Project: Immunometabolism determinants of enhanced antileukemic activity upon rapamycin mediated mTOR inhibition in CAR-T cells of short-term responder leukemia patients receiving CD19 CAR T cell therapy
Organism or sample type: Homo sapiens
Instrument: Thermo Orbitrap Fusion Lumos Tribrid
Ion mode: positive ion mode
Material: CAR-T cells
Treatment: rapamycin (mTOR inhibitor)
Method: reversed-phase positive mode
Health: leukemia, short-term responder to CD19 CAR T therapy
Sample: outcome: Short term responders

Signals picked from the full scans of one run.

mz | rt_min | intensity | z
236.9388 | 0.06 | 2.0e6 | -
139.9879 | 0.06 | 1.6e6 | 1
156.9660 | 0.06 | 1.5e6 | 1
131.9742 | 0.06 | 1.3e6 | -
154.9669 | 0.06 | 1.3e6 | -
158.0029 | 0.06 | 1.2e6 | -
172.9774 | 0.06 | 1.1e6 | -
176.9720 | 0.06 | 1.1e6 | -
148.9770 | 0.06 | 1.1e6 | -
304.8917 | 0.06 | 1.0e6 | -
142.9590 | 0.06 | 1.0e6 | 1
276.8966 | 0.06 | 8.1e5 | -
287.8890 | 0.06 | 8.0e5 | 1
303.8839 | 0.06 | 6.5e5 | -
155.9745 | 0.06 | 6.5e5 | -
213.9226 | 0.06 | 5.9e5 | -
171.9930 | 0.06 | 5.9e5 | -
301.0588 | 0.06 | 5.6e5 | -
114.9641 | 0.06 | 5.1e5 | 1
146.9614 | 0.06 | 5.1e5 | -
295.8970 | 0.06 | 4.0e5 | -
193.9300 | 0.06 | 3.9e5 | -
157.9739 | 0.06 | 3.9e5 | -
258.8864 | 0.06 | 3.6e5 | -
259.8944 | 0.06 | 3.6e5 | -
129.9586 | 0.06 | 3.5e5 | -
137.9642 | 0.06 | 3.2e5 | -
135.9453 | 0.07 | 1.0e6 | -
357.0671 | 0.07 | 1.0e6 | 1
163.9402 | 0.07 | 1.0e6 | -
126.9720 | 0.07 | 8.0e5 | -
118.9426 | 0.07 | 7.9e5 | -
165.9827 | 0.07 | 6.6e5 | -
195.9935 | 0.07 | 6.1e5 | -
180.9899 | 0.07 | 5.5e5 | -
137.1325 | 0.07 | 5.4e5 | -
184.9610 | 0.07 | 5.3e5 | -
142.9667 | 0.07 | 4.6e5 | -
178.9908 | 0.07 | 3.0e5 | -
140.9820 | 0.07 | 3.0e5 | -
204.9668 | 0.07 | 2.9e5 | -
154.9902 | 0.09 | 1.4e6 | 1
167.9771 | 0.09 | 1.0e6 | -
169.9773 | 0.09 | 8.6e5 | -
125.9862 | 0.09 | 5.3e5 | -
116.9720 | 0.10 | 4.4e5 | -
138.9860 | 0.11 | 4.7e5 | -
137.9870 | 0.13 | 6.0e5 | -
199.9879 | 0.13 | 5.6e5 | -
190.9931 | 0.14 | 5.5e5 | -
136.0216 | 0.14 | 3.5e5 | -
139.1118 | 0.15 | 3.3e5 | -
123.0804 | 0.16 | 5.0e5 | -
140.9821 | 0.16 | 3.9e5 | 1
111.0805 | 0.16 | 3.0e5 | -
125.0961 | 0.17 | 2.8e5 | -
141.0910 | 0.18 | 4.3e5 | -
135.9453 | 0.18 | 4.2e5 | -
140.9821 | 0.18 | 3.5e5 | 1
139.1118 | 0.20 | 3.4e5 | -
139.0754 | 0.22 | 3.9e5 | -
130.0079 | 0.22 | 3.1e5 | -
139.9633 | 0.23 | 5.5e5 | -
137.1325 | 0.23 | 5.2e5 | -
118.0862 | 0.25 | 1.3e6 | -
123.0804 | 0.26 | 6.4e5 | -
144.9822 | 0.26 | 5.9e5 | -
122.0964 | 0.26 | 4.5e5 | -
128.0193 | 0.29 | 3.0e5 | -
125.9862 | 0.32 | 8.1e5 | -
130.9664 | 0.34 | 1.1e6 | 1
118.0862 | 0.35 | 1.3e6 | -
123.0804 | 0.35 | 6.1e5 | -
137.1325 | 0.36 | 4.7e5 | -
140.9821 | 0.37 | 3.5e5 | -
128.0192 | 0.37 | 3.1e5 | -
135.9453 | 0.38 | 4.1e5 | -
137.1325 | 0.39 | 4.9e5 | -
125.9862 | 0.40 | 7.9e5 | -
329.0052 | 0.41 | 5.2e5 | -
135.9453 | 0.41 | 4.3e5 | -
140.9820 | 0.44 | 3.9e5 | -
141.9786 | 0.44 | 3.6e5 | -
169.0859 | 0.47 | 7.5e5 | -
123.0804 | 0.47 | 5.6e5 | -
327.0082 | 0.48 | 5.4e5 | -
125.9862 | 0.52 | 7.8e5 | -
122.0964 | 0.53 | 4.7e5 | -
140.9821 | 0.54 | 3.6e5 | -
217.9596 | 0.54 | 3.3e5 | -
123.0804 | 0.56 | 5.6e5 | -
139.9633 | 0.57 | 4.3e5 | -
171.1492 | 0.58 | 3.4e5 | -
125.9862 | 0.60 | 8.2e5 | -
135.9453 | 0.61 | 6.3e5 | -
153.0910 | 0.62 | 3.1e5 | -
137.1325 | 0.63 | 5.4e5 | -
128.0193 | 0.64 | 4.1e5 | -
128.9507 | 0.65 | 1.5e6 | -
118.9426 | 0.67 | 4.3e5 | -
